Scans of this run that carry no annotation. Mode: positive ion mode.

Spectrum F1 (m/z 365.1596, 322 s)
strong (>30%): 365.1595 301.1431 347.1496 319.1543 329.1384 283.1326 255.1379 273.1487 213.1276 259.1327 241.1228
medium (5-30%): 257.1536 185.1324 227.1430 199.1124 157.1014 171.1169 231.1379

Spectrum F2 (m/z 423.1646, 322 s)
strong (>30%): 423.1592 359.1499 405.1503 341.1389 387.1392 377.1579 313.1430 387.1888 341.1760 267.1378 331.1544 157.1013
medium (5-30%): 299.1279 271.1327 295.1326 269.1534 285.1483 369.1708

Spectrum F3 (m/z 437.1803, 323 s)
strong (>30%): 373.1655 419.1730 355.1541 401.1573 327.1597 383.1451 391.1789 267.1381 313.1429 309.1477 295.1329 123.0805 119.0856 281.1535 109.0649 345.1706 337.1432 121.1012

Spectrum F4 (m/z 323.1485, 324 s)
strong (>30%): 323.1491 259.1328 305.1385 277.1436 231.1380 217.1226 287.1278 171.1170 305.1743 213.1277 241.1223 133.1013 199.1120 287.1641
medium (5-30%): 159.1168 245.1172 145.1013 203.1068

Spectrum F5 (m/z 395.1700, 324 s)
strong (>30%): 331.1539 377.1608 313.1428 395.1720 359.1491 285.1480 349.1655 243.1381 303.1587 271.1328 341.1388 267.1378 257.1534 171.1169 189.0905 225.1285
medium (5-30%): 159.1172 317.1387

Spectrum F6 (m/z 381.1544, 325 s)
strong (>30%): 317.1383 363.1443 381.1538 299.1275 271.1331 345.1334 335.1490 345.1708 289.1433 299.1635 229.1227 243.1376 363.1822 317.1747 327.1593 171.1168 271.1689 215.1075

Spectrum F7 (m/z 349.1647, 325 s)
strong (>30%): 349.1662 331.1546 285.1485 303.1590 313.1431 257.1537 243.1380 285.1128 157.1014 229.1225
medium (5-30%): 331.1168 303.1229 267.1380 171.1168 225.1279 239.1436 257.1175 271.1332

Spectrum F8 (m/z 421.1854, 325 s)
strong (>30%): 421.1887 357.1704 403.1831 403.1379 385.1659 339.1598 311.1643
medium (5-30%): 375.1827 297.1480 357.1329 217.1780 367.1538 183.1174 375.1391 107.0856 173.0967 109.0648 315.1581

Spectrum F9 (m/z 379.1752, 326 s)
strong (>30%): 379.1767 361.1661 315.1590 343.1549 297.1484 315.1223 269.1535 361.1277 333.1336 287.1643 287.1282 333.1707 255.1377 173.0962 269.1178
medium (5-30%): 241.1227 343.1171 301.1432

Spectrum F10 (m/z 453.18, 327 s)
strong (>30%): 447.3465 371.1477 389.1573 435.1562 343.1541 417.1449 353.1726 325.1435 417.1932 353.1370 109.0649 83.0493 407.1707 107.0856 143.0852 187.1119 399.1429 199.1122

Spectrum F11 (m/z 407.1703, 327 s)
strong (>30%): 407.1696 389.1605 343.1548 371.1475 325.1435 361.1656 297.1486
medium (5-30%): 389.2020 283.1332 269.1539 315.1588 255.1382 301.1436 183.1165 279.1381 325.1807 371.1884 241.1232

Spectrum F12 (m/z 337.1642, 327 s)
strong (>30%): 337.1649 319.1544 273.1488 301.1436 291.1591 319.1176 255.1384 231.1383 273.1129 291.1228 245.1539 245.1166 217.1227 203.1066 171.1171 185.1328 145.1013 213.1273

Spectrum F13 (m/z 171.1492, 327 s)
strong (>30%): 171.1493 89.0710
medium (5-30%): 83.0857

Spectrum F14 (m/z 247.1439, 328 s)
strong (>30%): 202.1228 176.1072 247.1452 230.1178
medium (5-30%): 159.1170 187.1123 174.0917 161.0833 174.1277 188.1070
weak (<5%): 131.0858 204.1386 187.1481 201.1266 157.1015 145.1012 160.0757

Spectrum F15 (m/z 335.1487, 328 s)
strong (>30%): 335.1492 317.1386 271.1330 289.1439 243.1383 229.1228 299.1278
medium (5-30%): 317.1752 225.1284 299.1643 145.1014 215.1073 201.1282 157.1011 211.1122 159.1168 187.1121 171.1169

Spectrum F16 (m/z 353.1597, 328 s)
strong (>30%): 289.1433 335.1494 317.1386 353.1597 271.1329 307.1543 243.1380 229.1225 261.1481 247.1325 187.1118 215.1071 275.1279 159.1171
medium (5-30%): 201.1279 173.0963 161.0964 119.0857

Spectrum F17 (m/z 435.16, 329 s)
strong (>30%): 435.1599 371.1460
medium (5-30%): 417.2026 389.1578 325.1432 417.1448 353.1749 399.1358 371.1887 399.1873 353.1410 107.0855 281.1527 279.1382 343.1547 311.1581 381.1708 159.1174

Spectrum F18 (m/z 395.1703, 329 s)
strong (>30%): 331.1544 377.1606 359.1494 395.1704 313.1433 285.1484 349.1658 341.1388 271.1330 303.1590 267.1382 243.1380 289.1431 229.1230
medium (5-30%): 317.1382 257.1538 257.1170 225.1278

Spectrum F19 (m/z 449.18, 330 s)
strong (>30%): 449.1830 431.1677
medium (5-30%): 447.3473 385.1627 339.1602 403.1786 413.1553 367.1570 325.1428 367.1882 123.0803 323.1644 431.2148 321.1481 109.0650 297.1485 357.1707 161.0966

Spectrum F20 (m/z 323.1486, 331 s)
strong (>30%): 323.1491 305.1386 259.1328 277.1436 231.1381 287.1279 217.1228 171.1171 213.1278 203.1068 241.1228 287.1635 173.1329 305.1752 157.1012 159.1171 175.1121 133.1013

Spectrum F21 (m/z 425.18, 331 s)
strong (>30%): 389.1588 343.1547 425.1814 407.1744 361.1655 297.1484 315.1586 371.1496 301.1440 215.1076 325.1436 255.1376 109.0650 133.1012 283.1327 347.1512 163.0755 241.1226

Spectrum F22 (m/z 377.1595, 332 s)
strong (>30%): 377.1592 313.1436 359.1502 331.1544
medium (5-30%): 285.1485 267.1384 295.1329 341.1392 359.1879 271.1333 341.1763 239.1430 225.1282 171.1172 157.1013 253.1225 313.1796 243.1373

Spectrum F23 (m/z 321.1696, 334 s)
strong (>30%): 303.1592 257.1539 321.1706 285.1485 275.1644 215.1433 121.1012
medium (5-30%): 275.1282 303.1238 229.1229 261.1482 187.1120 159.1171 171.1170 257.1179 201.1279 145.1012 243.1379

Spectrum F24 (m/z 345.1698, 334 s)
strong (>30%): 327.1591 345.1718
medium (5-30%): 281.1538 299.1642 309.1479 235.1486 253.1594 299.1285 327.1247
weak (<5%): 209.1327 157.1013 239.1437 225.1287 119.0856 195.1169 171.1174 107.0856 211.1118

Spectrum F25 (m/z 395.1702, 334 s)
strong (>30%): 315.1581 361.1648 379.1821 333.1701 333.1324 343.1543 379.1385 297.1487 269.1530 287.1628 171.1172 245.1176 159.1169 315.1217 157.1013 161.0963 243.1387 351.1425

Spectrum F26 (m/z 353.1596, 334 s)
strong (>30%): 289.1432 335.1492 317.1387 353.1576 271.1330 243.1385 307.1540 261.1485 229.1227 247.1324 187.1118 201.1283 245.1535 119.0856
medium (5-30%): 145.1013 161.0961 159.1171 215.1073

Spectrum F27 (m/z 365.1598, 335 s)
strong (>30%): 365.1601 301.1435 347.1497 329.1386 319.1544 283.1330 255.1382 273.1489 259.1330 213.1277 241.1229
medium (5-30%): 329.1753 347.1865 257.1535 301.1792 185.1324 305.1388 157.1016

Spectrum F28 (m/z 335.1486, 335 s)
strong (>30%): 335.1488 317.1388 289.1438 271.1331 243.1382
medium (5-30%): 81.0701 317.1758 299.1279 229.1226 119.0857 271.1692 197.1330 225.1277 157.1014 299.1643 173.0967 215.1069 171.1171

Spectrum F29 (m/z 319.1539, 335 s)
strong (>30%): 319.1545 301.1439 273.1489 255.1376
medium (5-30%): 213.1278 227.1434 171.1168 185.1327 273.1128 283.1332 145.1013 301.1079 157.1015 231.1378 245.1537 259.1335 199.1123 159.1171

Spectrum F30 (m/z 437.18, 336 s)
strong (>30%): 437.1823 373.1652 419.1691 355.1551 401.1574 327.1588
medium (5-30%): 313.1438 309.1480 135.0805 107.0854 331.1537 391.1809 267.1384 173.0963 171.1169 359.1497 239.1437 383.1468

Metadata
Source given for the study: environmental samples
Instrument: Q Exactive
Sample: method: C18 reverse phase, positive ESI, Q Exactive; latitude and longitude as deposited: 34.85 N, 121.42 W; material: seawater dissolved organic matter; extract: PPL solid-phase extraction, methanol elution
Title: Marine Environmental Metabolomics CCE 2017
